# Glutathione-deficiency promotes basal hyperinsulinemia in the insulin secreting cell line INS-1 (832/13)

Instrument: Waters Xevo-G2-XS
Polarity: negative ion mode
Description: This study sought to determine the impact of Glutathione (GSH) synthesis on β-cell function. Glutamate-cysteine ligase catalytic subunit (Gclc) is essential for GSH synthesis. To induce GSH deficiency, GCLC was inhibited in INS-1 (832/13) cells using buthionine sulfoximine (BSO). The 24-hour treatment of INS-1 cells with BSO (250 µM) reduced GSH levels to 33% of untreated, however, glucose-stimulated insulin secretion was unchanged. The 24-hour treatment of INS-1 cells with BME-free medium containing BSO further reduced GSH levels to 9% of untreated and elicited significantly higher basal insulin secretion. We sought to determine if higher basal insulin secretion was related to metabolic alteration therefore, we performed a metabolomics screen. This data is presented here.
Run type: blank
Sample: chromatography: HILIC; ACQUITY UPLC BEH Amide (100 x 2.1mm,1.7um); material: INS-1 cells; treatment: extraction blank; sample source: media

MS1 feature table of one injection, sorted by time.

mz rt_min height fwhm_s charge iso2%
191.017 6.39 3.3e3 3 - -
967.325 6.40 3.4e4 3 1 12
170.044 6.40 3.2e4 3 1 -
290.089 6.40 3.0e4 2 1 -
187.320 6.40 3.0e4 2 - -
127.050 6.40 2.1e4 2 - -
289.103 6.40 1.7e4 2 - -
259.093 6.40 1.4e4 2 - -
128.034 6.40 1.1e4 3 - -
375.101 6.40 1.0e4 3 1 -
130.049 6.40 9.4e3 3 - -
535.243 6.40 8.3e3 2 1 -
169.060 6.40 7.5e3 3 - -
125.070 6.40 7.4e3 3 - -
264.127 6.40 7.4e3 3 - -
385.133 6.40 5.6e3 5 - -
200.054 6.40 5.6e3 2 - -
112.039 6.40 5.5e3 3 - -
434.994 6.40 5.4e3 3 1 36
167.082 6.40 5.2e3 3 - -
1177.394 6.40 3.5e3 2 1 -
493.110 6.40 3.3e3 2 - -
428.995 6.40 3.0e3 3 - -
580.231 6.40 2.9e3 3 - -
469.168 6.40 1.8e4 2 1 -
615.236 6.40 1.2e4 2 1 9
622.227 6.40 8.6e3 2 - -
315.100 6.40 7.1e3 2 - -
431.993 6.40 3.3e3 3 - -
407.039 6.40 3.2e3 3 - -
719.225 6.40 3.0e3 4 1 -
477.154 6.41 9.9e3 3 1 -
432.992 6.41 3.7e3 3 - -
494.166 6.41 2.7e4 1 - -
174.040 6.41 2.1e4 2 - -
450.178 6.41 1.4e4 2 - -
435.141 6.41 5.1e3 2 1 -
696.215 6.43 1.5e4 2 - -
306.089 6.43 8.3e3 2 - -
349.095 6.43 6.8e3 3 - -
368.465 6.43 5.8e3 2 - -
246.064 6.43 3.2e3 3 - -
577.167 6.43 1.9e4 3 1 8
247.061 6.43 1.4e4 4 1 -
576.169 6.43 4.2e3 2 - -
656.183 6.43 4.0e3 2 1 -
757.200 6.44 1.3e4 2 1 -
449.108 6.44 9.4e3 3 1 -
756.205 6.44 6.3e3 2 - -
451.085 6.44 3.0e3 3 - -
452.082 6.44 1.3e4 3 1 -
544.156 6.44 1.1e4 3 - -
535.155 6.44 8.0e3 3 1 12
627.184 6.44 6.7e3 3 1 14
626.176 6.44 4.7e3 3 - -
277.073 6.44 4.0e3 3 - -
607.178 6.44 3.7e3 3 - -
293.100 6.45 3.7e3 2 - -
484.166 6.45 3.8e3 5 1 -
392.091 6.47 8.8e3 7 - -
238.091 6.47 5.2e3 4 - -
272.049 6.47 4.6e3 5 - -
280.101 6.48 1.2e4 6 1 -
136.042 6.48 5.1e3 4 - -
132.029 6.48 3.1e3 4 - -
496.165 6.50 3.7e3 5 - -
230.037 6.50 3.0e3 7 - -
274.143 6.50 3.8e3 2 - -
387.136 6.53 5.6e3 3 - -
386.133 6.53 2.9e3 4 - -
404.104 6.53 5.0e3 6 - -
377.085 6.53 4.1e3 6 - -
119.016 6.53 3.6e3 33 - -
239.040 6.54 1.0e4 22 - -
331.113 6.54 3.1e3 27 - -
334.082 6.54 3.0e3 8 - -
133.013 6.55 4.5e3 7 - -
335.079 6.56 1.3e4 10 - -
352.996 6.61 3.0e4 2 1 53
212.223 6.61 1.4e4 111 - -
356.991 6.61 1.1e4 3 1 -
280.105 6.61 1.0e4 14 - -
469.158 6.61 5.3e3 26 1 -
238.091 6.61 4.8e3 5 - -
270.986 6.61 4.0e3 5 - -
374.977 6.61 3.8e3 2 - -
496.159 6.61 3.5e3 30 - -
225.098 6.62 5.2e3 3 - -
154.060 6.64 3.6e4 29 - -
118.041 6.65 3.6e3 24 - -
221.028 6.65 3.2e3 6 - -
316.113 6.66 9.7e3 4 1 -
221.031 6.66 3.0e3 3 - -
322.068 6.66 8.6e3 28 - -
232.925 6.67 1.9e4 14 - -
280.101 6.67 8.2e3 8 - -
266.087 6.67 3.3e3 7 - -
376.099 6.68 2.9e3 4 - -
178.842 6.69 2.9e3 32 - -
156.010 6.70 3.3e3 3 - -
